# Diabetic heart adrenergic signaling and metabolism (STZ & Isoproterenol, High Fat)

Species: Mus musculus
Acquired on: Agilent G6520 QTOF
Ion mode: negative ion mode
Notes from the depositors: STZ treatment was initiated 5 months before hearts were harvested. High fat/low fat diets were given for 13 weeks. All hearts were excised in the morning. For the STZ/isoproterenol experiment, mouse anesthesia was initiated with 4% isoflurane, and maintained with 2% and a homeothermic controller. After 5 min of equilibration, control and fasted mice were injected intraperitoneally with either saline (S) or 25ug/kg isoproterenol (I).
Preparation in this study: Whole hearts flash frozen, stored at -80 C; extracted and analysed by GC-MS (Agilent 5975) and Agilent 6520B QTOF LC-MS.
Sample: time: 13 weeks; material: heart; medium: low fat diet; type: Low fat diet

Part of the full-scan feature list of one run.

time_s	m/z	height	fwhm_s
1147	170.966	1.1e3	13
1147	535.026	8.7e2	11
1147	309.985	8.2e2	9
1148	349.016	3.0e3	7
1148	154.990	2.6e3	13
1148	278.032	2.2e3	7
1148	392.936	1.7e3	16
1148	386.962	1.6e3	8
1148	74.023	1.5e3	13
1148	174.970	1.1e3	5
1149	215.125	9.7e2	9
1149	408.274	8.9e2	48
1149	587.016	7.7e2	11
1150	235.986	3.2e3	18
1150	159.008	2.7e3	9
1150	72.992	1.0e3	13
1151	275.212	9.7e2	8
1151	542.059	9.6e2	10
1152	318.972	9.7e2	18
1153	280.232	1.0e3	7
1154	240.996	1.3e3	19
1155	238.984	9.4e2	8
1157	489.268	1.2e3	56
1158	134.891	8.2e2	40
1159	349.047	9.5e2	8
1160	582.051	3.8e3	10
1160	395.080	1.8e3	11
1160	598.022	1.5e3	9
1160	568.060	7.7e2	9
1161	292.886	2.3e3	7
1161	116.955	1.2e3	90
1162	194.992	3.3e3	9
1162	261.033	2.0e3	10
1162	146.041	9.3e2	7
1162	260.912	7.8e2	12
1163	338.060	2.8e3	10
1164	354.052	8.8e2	15
1164	287.906	7.9e2	18
1165	231.019	2.9e3	8
1165	288.956	1.8e3	9
1165	174.949	1.4e3	21
1165	247.043	9.7e2	7
1165	463.267	7.7e2	14
1166	286.961	3.3e3	20
1166	392.942	1.5e3	9
1166	332.978	1.2e3	13
1166	307.070	9.8e2	6
1166	540.916	8.5e2	7
1166	473.038	8.4e2	7
1166	316.968	7.7e2	10
1167	462.935	3.6e3	10
1167	444.925	2.3e3	9
1167	481.002	1.8e3	6
1167	302.953	1.3e3	8
1167	348.938	1.2e3	10
1167	489.035	1.1e3	9
1167	410.955	1.1e3	11
1168	78.957	3.2e3	11
1168	618.076	1.5e3	10
1168	587.096	1.1e3	7
1168	422.999	9.4e2	11
1169	351.050	1.7e3	12
1169	536.090	9.0e2	7
1169	168.980	8.4e2	12
1170	192.984	2.1e3	10
1170	263.003	1.0e3	19
1170	305.038	8.2e2	8
1171	212.958	2.2e3	9
1171	343.015	2.2e3	7
1171	404.932	1.2e3	9
1171	198.992	1.1e3	13
1171	327.955	9.9e2	8
1171	495.051	9.9e2	6
1171	290.931	8.3e2	6
1172	248.979	2.0e3	8
1172	437.052	9.1e2	5
1173	264.032	1.1e3	8
1174	434.288	8.7e2	35
1175	173.001	2.8e3	9
1175	822.089	1.5e3	12
1175	321.044	1.1e3	10
1176	129.017	1.1e3	9
1176	463.263	8.8e2	54
1177	111.007	1.1e3	8
1177	307.074	1.0e3	10
1177	236.981	8.9e2	10
1178	391.565	1.2e3	15
1178	481.028	1.1e3	5
1179	288.910	3.0e3	9
1179	231.011	9.7e2	13
1179	268.897	8.0e2	7
1180	275.214	8.0e2	27
1182	194.904	2.2e3	24
1183	336.892	2.3e3	61
1183	134.045	1.5e3	10
1183	206.064	1.5e3	7
1183	295.088	1.0e3	28
1184	134.912	2.1e3	6
1184	266.937	1.9e3	8
1184	272.878	1.4e3	36
1184	314.957	1.2e3	11
1184	360.087	8.2e2	8
1184	326.899	8.0e2	6
1184	514.038	7.8e2	12
1185	330.886	1.5e3	6
1185	134.909	1.3e3	11
1185	455.047	1.1e3	5
1185	564.040	1.0e3	7
1185	1017.943	9.8e2	10
1186	174.942	1.6e3	4
1186	216.907	1.2e3	11
1187	513.034	2.7e3	11
1187	230.016	2.0e3	19
1187	420.989	1.9e3	6
1187	257.917	9.3e2	10
1187	156.939	8.1e2	10
1187	112.935	8.0e2	9
1188	435.058	2.1e3	23
1188	731.080	1.5e3	8
1188	747.052	9.6e2	6
1189	478.974	2.8e3	7
1189	236.017	2.1e3	7
1190	400.999	1.8e3	11
1190	203.045	8.2e2	8
1190	120.035	8.0e2	32
1191	345.004	1.9e3	9
1191	661.112	9.5e2	12
1191	338.043	8.8e2	11
1192	655.095	3.2e3	11
1192	272.082	3.1e3	12
1192	671.067	2.0e3	13
1192	197.954	1.1e3	18
1192	386.025	1.1e3	14
1192	116.958	1.0e3	30
1192	677.074	7.7e2	10
1193	348.912	9.7e2	11
1193	504.068	8.6e2	9
1194	258.916	3.6e3	135
1194	366.920	3.6e3	11
1194	247.043	1.7e3	16
1194	444.898	1.0e3	8
1194	256.231	1.0e3	58
1194	396.857	1.0e3	44
1194	365.924	8.3e2	11
1195	198.950	3.9e3	19
1195	287.941	2.4e3	8
1195	270.935	1.8e3	8
1195	325.018	1.3e3	9
1196	171.063	2.2e3	9
1196	127.073	1.1e3	10
1196	508.099	8.5e2	10
1197	138.936	8.3e2	11
1197	259.916	7.7e2	33
1198	257.921	1.2e3	41
1199	136.933	2.2e3	259
1200	292.886	3.2e3	17
1200	455.090	1.6e3	12
1200	247.039	1.1e3	12
1200	274.876	1.1e3	14
1201	233.920	3.7e3	13
1201	234.917	3.6e3	15
1201	210.927	2.4e3	16
1201	310.896	1.8e3	12
1201	364.882	1.7e3	13
1201	194.909	1.6e3	8
1201	366.907	1.3e3	7
1201	312.900	1.1e3	36
1202	214.910	1.9e3	16
1202	196.900	1.7e3	12
1202	447.271	9.7e2	12
1202	195.027	9.4e2	13
1202	643.105	8.3e2	11
1203	173.954	1.5e3	51
1204	210.929	1.9e3	8
1204	124.005	1.1e3	39
1204	174.953	1.0e3	22
1206	330.854	8.2e2	13
1206	434.285	7.9e2	41
1207	359.089	1.4e3	9
1208	194.905	1.7e3	13
1208	200.983	1.4e3	7
1208	151.036	1.2e3	6
1209	423.021	1.1e3	10
1209	385.003	1.1e3	9
1209	447.263	7.7e2	35
1210	304.055	3.2e3	12
1210	359.083	1.5e3	8
1210	773.045	8.2e2	8
1210	445.979	8.0e2	7
1211	450.023	3.3e3	12
1211	428.040	2.7e3	14
1211	513.034	1.6e3	10
1211	245.006	1.4e3	11
1211	657.952	1.2e3	11
1211	349.056	9.8e2	11
1211	386.017	8.4e2	9
1212	426.009	1.7e3	11
1212	737.067	1.4e3	9
1212	432.009	1.1e3	13
1212	434.292	7.9e2	7
1213	360.068	3.6e3	13
1213	419.980	2.5e3	12
1213	390.012	1.4e3	13
1213	383.049	1.4e3	12
1213	421.976	1.3e3	11
1213	517.021	1.3e3	9
1213	1062.144	1.3e3	8
1213	150.977	1.2e3	11
1213	372.047	1.1e3	12
1213	192.985	1.1e3	13
1213	509.986	1.1e3	14
1214	731.062	2.9e3	11
1214	435.058	1.7e3	11
1214	639.942	1.5e3	10
1214	527.997	1.2e3	14
1214	449.024	1.1e3	12
1214	653.129	1.0e3	12
1214	439.043	9.6e2	13
1215	704.139	2.5e3	9
1215	576.064	2.2e3	8
1215	753.062	2.0e3	8
1215	730.104	1.3e3	10
1215	138.977	1.2e3	14
1215	701.090	8.5e2	10
1215	707.125	7.9e2	8
1215	705.138	7.8e2	8
1216	588.064	1.9e3	11
1216	487.984	9.9e2	10
1217	481.978	3.7e3	8
1217	604.054	1.9e3	10
1217	485.978	1.6e3	7
1217	813.062	1.0e3	6
1217	529.986	9.9e2	6
1217	545.945	8.8e2	5
1217	693.956	8.0e2	16
1218	459.043	2.4e3	5
1218	585.960	1.3e3	7
1218	565.951	8.4e2	8
1218	235.909	8.4e2	8
1218	601.937	8.3e2	6
1218	683.930	7.9e2	7
1219	459.992	3.0e3	6
1221	276.889	1.4e3	6
1221	200.942	1.1e3	9
1222	280.903	9.8e2	39
1222	1033.919	3.4e3	10
1222	165.015	3.2e3	10
1222	118.949	2.6e3	48
1222	196.916	8.7e2	7
1222	452.802	7.8e2	11
1223	214.887	1.7e3	8
1223	412.864	7.8e2	11
1224	232.903	3.7e3	19
1224	254.971	2.4e3	8
1225	358.874	1.1e3	12
1225	238.895	1.1e3	11
1225	472.804	7.7e2	7
1226	96.967	2.6e3	44
1226	330.876	1.9e3	10
1226	360.869	1.2e3	25
1226	456.829	9.4e2	25
1226	178.965	8.6e2	17
1227	454.815	1.3e3	28
1227	318.868	1.2e3	31
1228	316.871	1.3e3	24
1228	414.836	1.0e3	20
1229	297.864	1.1e3	28
1229	134.916	8.1e2	12
1229	138.925	8.1e2	10
1230	436.810	2.2e3	30
1230	274.872	8.6e2	11
1230	514.772	8.5e2	26
1231	291.024	1.2e3	18
1231	375.843	8.2e2	6
1232	158.926	1.4e3	27
1232	315.876	1.1e3	25
1232	220.894	1.1e3	15
1232	340.873	1.1e3	24
1232	375.839	9.4e2	20
1233	1017.949	2.3e3	21
1233	175.942	1.0e3	43
1233	398.844	8.3e2	7
1234	352.851	1.6e3	19
1234	214.885	1.4e3	17
1234	200.941	1.2e3	27
1234	505.249	1.0e3	33
1234	435.807	7.8e2	31
1235	394.838	2.4e3	29
1235	220.896	9.3e2	17
1235	452.810	8.3e2	18
1235	531.261	8.3e2	35
1236	156.933	2.7e3	48
1236	434.817	2.6e3	13
1236	450.825	1.7e3	42
1236	376.834	1.4e3	30
1236	476.819	1.4e3	27
1237	237.897	1.2e3	21
1237	358.874	1.1e3	20
1237	112.049	9.9e2	10
1239	356.842	3.2e3	20
1240	434.811	2.9e3	21
1240	178.882	1.1e3	12
1240	238.897	1.0e3	35
1240	256.231	9.0e2	80
1241	396.845	1.1e3	19
1242	232.909	3.3e3	8
1242	194.934	3.2e3	6
1242	330.885	2.4e3	7
1242	352.847	1.6e3	26
1242	392.852	1.5e3	34
1243	298.864	1.4e3	31
1243	274.875	1.3e3	9
1243	178.961	9.4e2	23
1243	461.263	8.3e2	28
1243	291.027	7.8e2	24
1244	352.851	1.1e3	10
1244	396.850	1.0e3	13
1245	338.882	1.9e3	33
1246	196.915	1.2e3	13
1246	256.894	1.1e3	12
1247	316.875	1.2e3	8
1248	356.844	2.0e3	12
1249	260.906	1.3e3	18
1250	390.860	2.8e3	29
1251	354.843	1.7e3	43
1251	295.873	1.4e3	24
1251	468.835	7.7e2	27
1252	372.849	3.9e3	36
1252	398.846	1.3e3	39
1252	253.917	8.3e2	29
1253	432.816	2.2e3	24
1253	313.885	1.9e3	33
1253	152.924	1.5e3	23
1253	416.851	8.1e2	30
1254	330.891	2.5e3	17
1254	338.878	1.8e3	40
1254	260.904	1.1e3	9
1254	505.253	8.6e2	28
1254	408.868	7.7e2	16
1255	178.964	1.2e3	11
1255	373.850	1.1e3	28
1257	256.890	1.1e3	10
1257	253.919	8.5e2	8
1259	262.999	3.6e3	44
1260	307.073	8.3e2	23
1261	384.959	1.1e3	21
1261	201.019	8.5e2	38
1262	116.953	1.2e3	9
1262	260.909	1.2e3	22
1262	273.876	7.8e2	30
1263	134.895	9.1e2	11
1265	347.047	8.9e2	23
1265	59.013	8.9e2	20
1265	449.281	8.5e2	59
1266	196.906	1.4e3	16
1266	138.936	9.6e2	12
1267	280.230	1.0e3	74
1268	124.004	8.9e2	26
1270	116.950	1.5e3	10
1270	332.856	1.4e3	11
1271	138.937	9.4e2	29
1272	461.264	1.3e3	60
1272	112.934	9.5e2	19
1274	176.892	8.1e2	10
1275	487.273	1.3e3	42
1275	230.909	7.8e2	16
1276	136.934	2.7e3	65
1276	293.885	1.2e3	26
1277	337.888	1.1e3	55
1277	447.269	8.0e2	10
1279	210.926	2.5e3	30
1279	116.947	1.2e3	37
1280	122.966	1.3e3	43
1280	366.883	1.2e3	24
1280	259.915	1.1e3	43
1280	370.862	8.9e2	24
1281	489.267	8.6e2	35
1282	156.940	1.3e3	22
1282	332.855	1.0e3	13
1282	335.895	9.6e2	32
1283	310.895	2.4e3	27
1283	214.910	2.1e3	31
1283	476.083	1.9e3	10
1284	364.882	2.0e3	28
1284	307.072	9.1e2	9
1284	294.878	8.7e2	13
1286	693.958	8.3e2	22
1287	287.906	1.7e3	26
1287	580.032	1.1e3	38
1287	268.893	8.0e2	12
1288	173.953	1.6e3	37
1288	338.887	1.1e3	8
1288	124.001	7.7e2	10
1288	503.259	7.7e2	8
1290	509.082	2.1e3	7
1292	273.878	3.6e3	9
1292	399.995	1.5e3	9
1292	440.019	1.4e3	12
1293	177.891	1.1e3	9
1293	428.829	1.1e3	9
